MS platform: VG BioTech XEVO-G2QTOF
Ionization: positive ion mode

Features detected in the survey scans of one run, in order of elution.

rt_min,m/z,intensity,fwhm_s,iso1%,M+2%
7.90,269.216,1.8e2,1,-,-
7.90,140.995,2.5e2,2,-,-
7.90,156.987,1.8e2,2,-,-
7.90,213.190,1.4e2,2,-,-
7.90,99.512,1.3e2,1,-,-
7.90,131.533,2.0e2,7,-,-
7.91,110.020,2.8e2,6,-,-
7.91,223.990,2.1e2,3,-,-
7.91,128.950,1.5e2,4,-,-
7.91,91.502,1.4e2,3,-,-
7.91,188.955,1.8e2,2,-,-
7.92,148.060,2.4e2,3,-,-
7.92,186.976,2.0e2,2,-,-
7.92,163.038,2.2e2,8,-,-
7.92,251.198,1.8e2,6,-,-
7.92,102.034,1.7e2,2,-,-
7.92,130.050,1.4e2,2,-,-
7.92,181.158,1.3e2,5,-,-
7.92,281.241,2.3e2,2,-,-
7.93,147.930,2.3e2,2,-,-
7.93,158.001,2.8e2,2,-,-
7.93,194.119,2.3e2,2,-,-
7.94,251.203,3.6e2,2,-,-
7.94,186.987,1.6e2,2,-,-
7.94,223.987,2.4e2,9,-,-
7.94,113.018,2.4e2,5,-,-
7.94,517.348,1.4e2,3,-,-
7.95,188.958,2.3e2,5,-,-
7.95,279.235,1.3e2,4,-,-
7.95,158.004,2.2e2,4,-,-
7.95,123.083,1.5e2,3,-,-
7.98,111.523,3.8e2,3,-,-
7.98,941.542,3.8e2,2,-,-
7.98,510.229,3.1e2,3,-,-
7.98,123.080,2.3e2,3,-,-
7.98,156.993,2.0e2,7,-,-
7.98,213.180,1.8e2,3,-,-
7.98,514.320,1.4e2,3,-,-
7.98,571.336,1.3e2,3,-,-
7.98,155.143,1.2e2,3,-,-
7.98,454.269,3.2e2,3,-,-
7.98,125.097,1.4e2,4,-,-
7.99,509.240,2.6e2,4,-,-
7.99,147.933,2.1e2,1,-,-
7.99,502.316,1.7e2,4,-,-
7.99,211.168,1.3e2,2,-,-
7.99,488.305,3.3e2,5,-,-
7.99,139.994,2.2e2,3,-,-
7.99,275.607,2.0e2,1,-,-
7.99,213.191,1.8e2,3,-,-
7.99,130.010,1.7e2,2,-,-
8.00,141.983,2.0e2,4,-,-
8.00,115.964,1.3e2,2,-,-
8.00,295.229,2.6e2,2,-,-
8.00,147.930,2.2e2,2,-,-
8.01,509.228,2.8e2,1,-,-
8.01,149.928,1.5e2,2,-,-
8.01,417.240,1.4e2,3,-,-
8.01,182.959,1.5e2,6,-,-
8.01,128.950,1.5e2,3,-,-
8.01,269.210,1.4e2,4,-,-
8.02,281.249,3.5e2,2,-,-
8.02,169.977,2.5e2,2,-,-
8.02,125.094,1.5e2,6,-,-
8.03,213.186,1.8e2,5,-,-
8.03,110.020,2.5e2,2,-,-
8.04,249.188,1.5e2,1,-,-
8.04,295.228,2.5e2,3,-,-
8.04,190.956,2.0e2,1,-,-
8.04,171.147,1.6e2,1,-,-
8.04,297.242,1.6e2,2,-,-
8.04,169.083,1.3e2,2,-,-
8.05,186.983,2.7e2,4,-,-
8.05,131.533,2.0e2,4,-,-
8.05,143.958,1.7e2,1,-,-
8.05,251.133,2.0e2,2,-,-
8.06,91.503,1.9e2,4,-,-
8.06,279.234,1.8e2,4,-,-
8.06,128.953,1.6e2,2,-,-
8.06,209.192,1.5e2,6,-,-
8.06,223.994,1.4e2,2,-,-
8.07,110.019,3.2e2,2,-,-
8.07,251.202,2.0e2,2,-,-
8.07,153.127,1.9e2,2,-,-
8.07,130.053,1.7e2,1,-,-
8.07,158.004,2.7e2,2,-,-
8.08,225.187,1.4e2,1,-,-
8.08,132.531,1.4e2,2,-,-
8.08,91.506,2.2e2,4,-,-
8.08,188.960,1.8e2,2,-,-
8.09,213.181,1.4e2,2,-,-
8.09,140.997,1.7e2,3,-,-
8.09,223.989,1.5e2,2,-,-
8.09,186.955,1.3e2,2,-,-
8.10,190.957,2.6e2,1,-,-
8.10,149.931,1.8e2,8,-,-
8.10,186.977,2.2e2,2,-,-
8.10,156.993,1.8e2,5,-,-
8.11,281.247,2.1e2,2,-,-
8.11,211.170,1.9e2,1,-,-
8.11,129.126,2.7e2,6,-,-
8.11,90.503,2.5e2,3,-,-
8.11,153.127,1.9e2,4,-,-
8.11,251.204,1.8e2,4,-,-
8.11,269.214,1.6e2,2,-,-
8.11,101.070,1.4e2,2,-,-
8.12,111.115,2.4e2,4,-,-
8.12,147.930,2.1e2,5,-,-
8.13,449.234,2.4e2,4,-,-
8.13,111.118,1.3e2,3,-,-
8.15,140.997,1.8e2,4,-,-
8.15,160.982,1.3e2,3,-,-
8.16,157.999,2.2e2,4,-,-
8.16,437.272,2.5e2,2,-,-
8.16,141.983,2.5e2,6,-,-
8.16,281.240,2.2e2,1,-,-
8.16,165.982,1.4e2,2,-,-
8.16,185.155,1.3e2,1,-,-
8.17,153.125,1.5e2,1,-,-
8.17,251.140,1.4e2,1,-,-
8.17,130.965,1.3e2,9,-,-
8.17,171.148,1.3e2,3,-,-
8.17,195.995,2.1e2,2,-,-
8.17,435.262,2.0e2,2,-,-
8.17,265.158,1.5e2,2,-,-
8.17,130.006,1.3e2,6,-,-
8.17,387.190,1.3e2,1,-,-
8.18,130.048,1.8e2,3,-,-
8.18,128.951,1.5e2,4,-,-
8.18,99.078,1.3e2,1,-,-
8.18,91.505,2.3e2,1,-,-
8.18,156.989,2.1e2,4,-,-
8.18,121.066,1.6e2,1,-,-
8.18,153.129,1.5e2,2,-,-
8.19,169.976,1.7e2,3,-,-
8.19,233.193,1.6e2,3,-,-
8.19,435.247,3.5e2,2,-,-
8.19,182.964,1.5e2,2,-,-
8.20,453.252,2.1e2,3,47,-
8.20,453.267,2.4e2,5,-,-
8.20,283.175,1.9e2,3,-,-
8.21,188.957,2.4e2,4,-,-
8.21,449.106,1.6e2,1,-,-
8.21,141.986,2.3e2,3,-,-
8.21,130.009,1.7e2,1,-,-
8.21,514.311,1.5e2,3,-,-
8.21,109.522,1.3e2,1,-,-
8.22,140.994,2.0e2,4,-,-
8.22,148.061,1.8e2,3,-,-
8.22,115.963,1.4e2,2,-,-
8.22,126.972,1.3e2,3,-,-
8.22,90.506,4.3e2,2,-,-
8.22,182.960,1.7e2,1,-,-
8.22,143.957,1.3e2,5,-,-
8.23,281.249,3.8e2,5,-,-
8.24,211.168,1.4e2,2,-,-
8.24,279.231,2.6e2,3,-,-
8.24,195.992,1.6e2,4,-,-
8.25,113.017,3.0e2,4,-,-
8.25,223.988,3.0e2,4,-,-
8.25,158.006,1.5e2,4,-,-
8.26,169.088,1.3e2,2,-,-
8.26,227.203,1.4e2,1,-,-
8.26,156.989,2.0e2,7,-,-
8.26,251.197,1.5e2,1,-,-
8.27,171.148,1.4e2,2,-,-
8.27,163.041,3.4e2,3,-,-
8.27,190.961,1.6e2,2,-,-
8.28,111.519,3.9e2,2,-,-
8.28,171.102,1.8e2,2,-,-
8.28,130.050,1.9e2,2,-,-
8.28,182.964,1.7e2,2,-,-
8.28,188.965,1.4e2,1,-,-
8.29,176.090,1.7e2,3,-,-
8.29,148.064,1.4e2,5,-,-
8.30,199.171,2.1e2,3,-,-
8.30,227.202,1.6e2,3,-,-
8.32,297.242,1.8e2,4,-,-
8.32,94.045,1.3e2,4,-,-
8.33,186.958,1.5e2,3,-,-
8.33,163.035,2.2e2,2,-,-
8.34,153.130,2.5e2,3,-,-
8.34,158.002,2.1e2,2,-,-
8.34,251.199,1.5e2,5,-,-
8.34,111.122,1.3e2,3,-,-
8.34,281.251,3.0e2,4,-,-
8.34,111.518,3.0e2,2,-,-
8.34,131.533,1.9e2,5,-,-
8.34,211.169,1.5e2,1,-,-
8.34,293.212,1.6e2,3,-,-
8.34,95.085,1.3e2,1,-,-
8.34,130.009,1.3e2,5,-,-
8.35,147.932,2.0e2,4,-,-
8.35,165.984,1.3e2,1,-,-
8.35,281.257,1.8e2,2,-,-
8.35,130.966,1.5e2,8,-,-
8.36,91.505,1.9e2,1,-,-
8.36,148.059,2.4e2,1,-,-
8.36,130.049,1.5e2,3,-,-
8.37,140.994,1.8e2,2,-,-
8.37,335.203,1.8e2,1,-,-
8.37,156.995,1.7e2,1,-,-
8.37,297.236,1.3e2,2,-,-
8.37,163.039,3.1e2,3,-,-
8.37,335.195,1.4e2,2,-,-
8.38,223.988,2.1e2,6,-,-
8.38,188.956,3.8e2,1,-,-
8.38,147.930,2.4e2,5,-,-
8.38,295.231,1.5e2,4,-,-
8.38,293.208,1.4e2,2,-,-
8.39,281.247,3.9e2,4,-,-
8.39,113.016,3.3e2,1,-,-
8.39,99.511,1.9e2,1,-,-
8.39,182.963,1.6e2,2,-,-
8.39,195.172,1.4e2,2,-,-
8.39,141.987,1.3e2,4,-,-
8.40,190.956,2.3e2,8,-,-
8.40,195.995,2.2e2,1,-,-
8.40,130.053,1.7e2,2,-,-
8.40,148.059,1.5e2,2,-,-
8.40,444.317,1.5e2,3,-,-
8.40,126.971,1.5e2,5,-,-
8.40,279.232,3.0e2,5,-,-
8.40,114.017,2.4e2,1,-,-
8.40,325.241,1.4e2,2,-,-
8.41,156.991,2.5e2,2,-,-
8.41,149.930,2.4e2,9,-,-
8.41,140.997,1.4e2,3,-,-
8.42,213.186,1.3e2,2,-,-
8.42,186.982,3.2e2,6,-,-
8.42,171.149,1.8e2,1,-,-
8.43,297.244,2.9e2,3,-,-
8.43,148.061,1.7e2,1,-,-
8.44,182.960,1.7e2,5,-,-
8.44,199.171,2.0e2,1,-,-
8.45,158.001,1.3e2,3,-,-
8.45,171.147,2.4e2,1,-,-
8.45,147.934,1.5e2,2,-,-
8.46,158.962,3.8e2,5,-,-
8.46,251.141,1.9e2,1,-,-
8.46,140.997,1.7e2,2,-,-
8.46,279.235,4.0e2,3,-,-
8.46,190.953,1.6e2,4,-,-
8.46,113.019,1.5e2,2,-,-
8.46,176.094,1.4e2,3,-,-
8.46,281.250,2.6e2,1,-,-
8.46,190.960,2.1e2,3,-,-
8.46,295.223,1.6e2,5,-,-
8.46,130.050,1.4e2,3,-,-
8.47,110.020,2.9e2,5,-,-
8.47,153.129,2.5e2,4,-,-
8.47,188.958,2.4e2,4,-,-
8.47,158.004,1.7e2,5,-,-
8.48,90.507,4.3e2,5,-,-
8.50,91.506,1.3e2,4,-,-
8.50,128.949,1.4e2,5,-,-
8.51,169.974,2.1e2,3,-,-
8.51,196.000,1.3e2,3,-,-
8.52,335.204,1.5e2,2,-,-
8.52,279.233,3.5e2,5,-,-
8.52,281.247,3.0e2,5,-,-
8.52,147.930,2.4e2,1,-,-
8.52,181.124,2.3e2,4,-,-
8.52,182.963,1.7e2,1,-,-
8.53,163.039,3.2e2,2,-,-
8.53,113.017,2.8e2,2,-,-
8.53,518.321,2.3e2,3,-,-
8.53,148.060,1.6e2,3,-,-
8.53,211.168,1.4e2,3,-,-
8.54,251.197,2.2e2,2,-,-
8.54,227.200,2.0e2,2,-,-
8.54,297.241,1.9e2,2,-,-
8.54,195.174,1.6e2,2,-,-
8.54,182.986,1.3e2,1,-,-
8.55,186.981,2.6e2,2,-,-
8.55,91.503,2.0e2,6,-,-
8.55,176.092,1.4e2,2,-,-
8.56,295.226,1.4e2,5,-,-
8.56,131.532,2.1e2,2,-,-
8.56,149.930,2.0e2,2,-,-
8.56,158.005,2.0e2,1,-,-
8.56,147.930,1.5e2,6,-,-
8.56,101.071,1.3e2,1,-,-
8.56,213.187,1.3e2,4,-,-
8.57,181.120,2.6e2,2,-,-
8.57,186.985,2.5e2,2,-,-
8.57,251.206,1.7e2,1,-,-
8.57,213.148,3.2e2,4,-,-
8.57,449.107,1.5e2,5,-,-
8.57,227.206,1.4e2,2,-,-
8.58,279.230,3.5e2,2,-,-
8.58,158.000,1.7e2,6,-,-
8.58,213.180,1.5e2,1,-,-
8.59,131.535,2.2e2,1,-,-
8.59,190.957,2.1e2,1,-,-
8.59,281.253,2.0e2,1,-,-
8.59,140.994,1.9e2,4,-,-
8.59,154.966,1.6e2,3,-,-
8.59,353.268,1.7e2,2,-,-
8.59,85.076,1.4e2,2,-,-
8.60,335.193,1.3e2,3,-,-
8.60,153.130,1.8e2,1,-,-
8.60,190.961,1.5e2,1,-,-
8.60,251.200,1.6e2,2,-,-
8.61,91.505,2.9e2,2,-,-
8.61,132.530,1.7e2,1,-,-
8.61,171.149,1.4e2,2,-,-
8.62,281.246,2.2e2,1,-,-
8.62,227.197,1.6e2,2,-,-
8.62,141.979,1.4e2,2,-,-
8.62,297.249,1.6e2,2,-,-
8.63,131.535,1.7e2,4,-,-
8.63,178.989,1.4e2,1,-,-
8.63,227.200,2.7e2,1,-,-
8.63,113.020,1.7e2,2,-,-
8.64,163.037,2.3e2,3,-,-
8.64,279.233,2.9e2,2,-,-
8.64,297.245,2.1e2,5,-,-
8.65,104.105,1.3e2,1,-,-
8.65,130.048,1.7e2,5,-,-
8.67,140.996,2.7e2,3,-,-
8.67,335.202,1.9e2,3,-,-
8.68,90.509,4.4e2,5,-,-
8.68,279.228,2.7e2,1,-,-
8.68,476.278,1.3e2,1,-,-
8.69,156.993,2.0e2,4,-,-
8.69,143.958,1.8e2,1,-,-
8.69,148.062,1.5e2,4,-,-
8.69,128.950,2.0e2,6,-,-
8.69,176.095,1.4e2,2,-,-
8.69,182.959,1.4e2,4,-,-
8.69,165.984,1.3e2,2,-,-
8.70,147.929,2.1e2,1,-,-
8.70,195.992,1.6e2,4,-,-
8.70,163.038,2.2e2,1,-,-
8.70,190.957,2.1e2,5,-,-
8.70,131.532,2.0e2,1,-,-
8.70,227.203,1.8e2,3,-,-
8.70,148.059,1.4e2,4,-,-
8.71,113.015,3.2e2,4,-,-
8.71,227.197,1.4e2,4,-,-
8.71,156.992,2.3e2,2,-,-
8.71,186.977,2.0e2,1,-,-
8.71,143.958,1.9e2,4,-,-
8.72,213.188,1.8e2,6,-,-
8.73,223.983,1.4e2,5,-,-
8.73,251.203,1.4e2,5,-,-
8.73,223.990,1.5e2,2,-,-
8.73,140.993,2.6e2,2,-,-
8.73,297.232,1.6e2,2,-,-
8.74,281.248,2.9e2,6,-,-
8.74,130.051,2.0e2,1,-,-
8.74,297.249,1.4e2,1,-,-
8.74,182.958,2.0e2,2,-,-
8.74,131.533,2.0e2,2,-,-
8.74,121.065,1.5e2,5,-,-
8.74,153.127,1.4e2,5,-,-
8.75,171.144,1.9e2,1,-,-
8.75,227.200,1.9e2,1,-,-
8.75,178.991,1.7e2,2,-,-
8.75,130.010,1.5e2,2,-,-
8.76,335.193,1.4e2,2,-,-
8.76,188.956,2.5e2,6,-,-
8.76,295.224,1.6e2,4,-,-
8.77,110.020,2.6e2,2,-,-
8.77,281.245,2.4e2,2,-,-
8.77,186.985,2.3e2,1,-,-
8.77,165.980,1.3e2,3,-,-
8.77,329.246,1.7e2,1,-,-
8.77,279.229,3.4e2,2,-,-
8.78,223.992,1.8e2,3,-,-
8.78,85.076,1.4e2,3,-,-
8.78,148.063,1.4e2,1,-,-
8.78,91.503,2.8e2,1,-,-
8.78,284.914,1.5e2,1,-,-
8.79,163.041,2.1e2,4,-,-
8.79,165.983,1.7e2,1,-,-
8.79,161.978,1.3e2,2,-,-
8.79,113.016,3.3e2,2,-,-
8.79,131.534,2.0e2,2,-,-
8.79,188.961,2.4e2,2,-,-
8.80,329.238,1.5e2,4,-,-
8.80,269.208,1.5e2,1,-,-
8.80,110.024,1.3e2,1,-,-
8.80,195.994,1.3e2,1,-,-
8.81,186.978,2.7e2,3,-,-
8.81,163.036,2.4e2,3,-,-
8.81,281.249,1.5e2,2,-,-
8.81,156.991,2.3e2,4,-,-
8.82,297.248,3.2e2,3,-,-
8.82,279.223,1.5e2,3,-,-
8.82,279.233,3.2e2,4,-,-
8.82,148.059,2.1e2,6,-,-
8.82,143.963,1.5e2,3,-,-
8.85,110.019,2.2e2,2,-,-
8.85,85.076,1.3e2,4,-,-
8.85,449.109,1.8e2,3,-,-
8.85,353.212,1.4e2,3,-,-
8.86,165.979,1.4e2,3,-,-
8.86,190.955,2.6e2,1,-,-
